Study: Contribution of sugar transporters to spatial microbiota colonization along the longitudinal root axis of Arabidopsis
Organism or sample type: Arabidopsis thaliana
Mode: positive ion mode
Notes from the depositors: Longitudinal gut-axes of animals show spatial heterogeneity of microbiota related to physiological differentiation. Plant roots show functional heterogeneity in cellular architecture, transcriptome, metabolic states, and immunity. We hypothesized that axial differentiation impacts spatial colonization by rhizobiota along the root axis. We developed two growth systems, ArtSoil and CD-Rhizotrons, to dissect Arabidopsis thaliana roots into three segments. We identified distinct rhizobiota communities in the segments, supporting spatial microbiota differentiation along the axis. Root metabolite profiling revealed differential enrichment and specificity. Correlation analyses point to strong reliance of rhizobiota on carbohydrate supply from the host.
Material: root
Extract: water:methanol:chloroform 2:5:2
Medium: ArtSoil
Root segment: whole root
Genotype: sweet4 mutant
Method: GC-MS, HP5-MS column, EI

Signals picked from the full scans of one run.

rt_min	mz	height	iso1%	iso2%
20.57	121.0	2.2e3	-	-
20.57	112.1	1.2e4	-	-
20.57	83.1	7.4e3	-	-
20.57	143.1	5.1e3	-	-
20.57	98.1	5.0e3	-	-
20.57	84.1	4.5e3	-	-
20.57	297.2	4.4e3	22	-
20.57	203.1	4.3e3	-	-
20.57	139.1	3.5e3	-	-
20.57	166.1	2.7e3	-	-
20.57	202.0	2.6e3	-	-
20.57	111.1	2.4e3	-	-
20.58	191.1	1.6e4	-	-
20.58	169.0	4.8e3	-	-
20.58	271.1	4.0e3	31	-
20.58	243.1	3.4e3	-	-
20.58	157.0	2.6e3	-	-
20.59	116.0	2.3e3	-	-
20.66	305.1	2.5e3	-	-
20.67	169.0	5.2e3	22	23
20.67	243.1	4.2e3	-	-
20.67	245.1	3.6e3	-	-
20.67	333.1	3.4e3	37	28
20.67	271.1	5.2e3	-	-
20.67	494.3	4.2e3	45	27
20.67	219.1	4.2e3	-	-
20.67	319.1	3.4e3	-	-
20.67	189.0	3.4e3	-	-
20.67	451.2	2.7e3	-	-
20.67	143.0	2.7e3	-	-
20.67	160.0	2.5e3	-	-
20.72	117.0	1.3e4	12	-
20.72	361.2	1.2e4	32	19
20.72	129.0	8.9e3	-	-
20.72	132.0	7.1e3	-	-
20.72	145.1	6.3e3	-	-
20.72	160.0	2.2e3	-	-
20.72	425.4	7.6e3	43	16
20.72	440.4	2.7e3	41	13
20.72	201.1	2.6e3	-	-
20.74	339.0	3.0e3	-	-
20.74	341.0	1.9e4	33	26
20.74	369.1	1.1e4	-	-
20.74	267.0	1.0e4	28	25
20.74	505.1	8.2e3	33	15
20.74	327.0	6.8e3	34	26
20.74	325.0	5.2e3	-	-
20.74	370.1	5.0e3	-	-
20.74	279.0	4.4e3	-	-
20.74	399.0	3.9e3	-	-
20.74	371.1	3.3e3	31	-
20.74	401.9	2.8e3	-	-
20.74	475.0	2.7e3	40	30
20.74	403.0	2.3e3	35	-
20.74	415.0	8.4e3	39	28
20.74	401.0	7.2e3	37	-
20.74	265.0	5.5e3	31	-
20.74	460.9	2.8e3	-	-
20.74	489.1	2.4e3	-	-
20.85	361.2	8.3e3	36	17
20.86	204.1	1.2e4	-	-
20.93	315.1	4.1e3	29	27
20.93	169.0	7.2e3	21	13
20.94	361.2	1.7e4	33	18
20.94	243.1	4.3e3	27	-
20.94	196.0	4.1e3	-	-
20.94	271.1	3.7e3	-	-
20.94	319.1	2.4e3	-	-
20.98	156.0	3.5e3	-	-
20.99	451.1	5.7e3	43	-
20.99	373.0	3.1e3	35	-
20.99	187.0	2.6e3	-	-
20.99	389.0	2.5e3	-	-
21.01	361.2	9.2e3	33	21
21.01	312.1	3.3e3	-	-
21.01	271.0	2.5e3	27	-
21.05	169.0	8.4e3	20	-
21.05	197.1	4.9e3	20	-
21.05	243.0	3.1e3	-	-
21.05	258.0	2.8e3	-	-
21.05	259.0	2.3e3	-	-
21.05	299.0	1.1e4	23	16
21.05	315.1	7.2e3	32	18
21.05	352.1	4.1e3	32	18
21.05	257.1	3.1e3	-	-
21.05	241.0	2.9e3	25	-
21.10	221.0	4.2e3	-	-
21.11	295.1	2.3e3	27	-
21.12	341.2	1.0e4	27	-
21.12	129.0	9.2e3	-	-
21.12	213.1	7.4e3	23	-
21.12	111.1	7.1e3	-	-
21.12	97.1	6.8e3	-	-
21.12	70.1	4.1e3	-	-
21.12	84.1	3.9e3	-	-
21.12	159.0	3.8e3	-	-
21.12	113.1	3.6e3	-	-
21.12	112.1	3.5e3	-	-
21.12	132.0	3.3e3	-	-
21.12	82.0	3.3e3	-	-
21.12	156.0	3.0e3	-	-
21.12	157.0	2.8e3	-	-
21.12	215.1	2.7e3	-	-
21.12	172.0	2.5e3	-	-
21.12	154.0	2.4e3	-	-
21.12	170.0	2.3e3	-	-
21.12	201.1	1.4e4	22	-
21.12	357.3	8.0e3	30	13
21.12	83.1	6.8e3	-	-
21.12	247.1	6.7e3	20	-
21.12	71.1	6.3e3	-	-
21.12	145.0	5.6e3	-	-
21.12	98.1	5.4e3	-	-
21.12	95.1	5.2e3	-	-
21.12	143.1	4.2e3	-	-
21.12	139.1	3.9e3	-	-
21.12	325.2	3.5e3	23	-
21.12	109.1	3.5e3	-	-
21.12	229.1	3.2e3	-	-
21.12	246.1	3.1e3	-	-
21.12	249.1	2.7e3	-	-
21.12	173.0	2.6e3	-	-
21.12	231.1	2.3e3	-	-
21.12	288.1	2.3e3	28	18
21.12	99.1	3.0e3	-	-
21.12	497.4	2.7e3	40	14
21.12	123.1	2.7e3	-	-
21.19	83.1	9.0e3	-	-
21.19	247.1	8.5e3	23	-
21.19	145.1	7.5e3	-	-
21.19	159.0	7.1e3	18	-
21.19	85.1	6.9e3	-	-
21.19	70.1	6.0e3	-	-
21.19	143.0	6.0e3	-	-
21.19	95.1	5.8e3	-	-
21.19	231.1	5.3e3	-	-
21.19	113.1	5.0e3	-	-
21.19	84.1	4.6e3	-	-
21.19	172.0	4.3e3	-	-
21.19	91.0	4.1e3	-	-
21.19	157.0	4.0e3	-	-
21.19	123.1	3.3e3	-	-
21.19	154.1	2.9e3	-	-
21.20	201.2	1.6e4	24	14
21.20	341.2	1.5e4	29	-
21.20	131.0	1.2e4	-	-
21.20	357.3	1.1e4	30	12
21.20	129.0	1.1e4	-	-
21.20	97.1	9.4e3	-	-
21.20	117.0	9.3e3	-	-
21.20	213.1	8.9e3	20	-
21.20	98.0	6.6e3	-	-
21.20	169.1	5.7e3	-	-
21.20	246.1	5.6e3	-	-
21.20	112.1	5.6e3	-	-
21.20	132.0	5.5e3	-	-
21.20	229.1	5.1e3	-	-
21.20	139.1	5.0e3	-	-
21.20	109.1	4.8e3	-	-
21.20	82.0	4.6e3	-	-
21.20	81.0	4.6e3	-	-
21.20	228.1	4.3e3	-	-
21.20	173.0	3.9e3	-	-
21.20	99.1	3.8e3	-	-
21.20	325.2	3.5e3	-	-
21.20	497.4	3.5e3	37	15
21.20	171.1	3.4e3	-	-
21.20	170.1	3.1e3	-	-
21.20	215.1	3.1e3	-	-
21.20	125.1	3.0e3	-	-
21.20	230.0	2.6e3	-	-
21.20	137.1	2.2e3	-	-
21.20	96.0	6.0e3	-	-
21.20	71.1	8.5e3	-	-
21.21	266.2	3.0e3	-	-
21.21	268.2	5.7e3	-	-
21.21	111.1	1.2e4	-	-
21.21	156.1	4.9e3	-	-
21.21	72.1	2.3e3	-	-
21.21	110.1	2.2e3	-	-
21.22	185.1	1.1e4	19	11
21.22	324.2	4.4e3	-	-
21.22	414.3	2.6e3	-	-
21.22	395.4	3.2e3	38	-
21.34	332.1	3.0e3	-	-
21.35	324.1	2.7e3	-	-
21.40	129.0	9.6e3	-	-
21.40	361.2	5.9e3	33	-
21.40	331.1	5.4e3	-	-
21.40	137.0	4.7e3	-	-
21.40	159.0	3.2e3	19	-
21.40	243.1	3.0e3	-	-
21.40	157.0	2.8e3	-	-
21.40	305.1	2.6e3	-	-
21.40	139.0	2.5e3	-	-
21.40	271.0	2.4e3	-	-
21.40	259.0	2.2e3	-	-
21.40	179.1	7.6e3	18	-
21.40	119.0	5.1e3	17	-
21.40	189.0	4.4e3	-	-
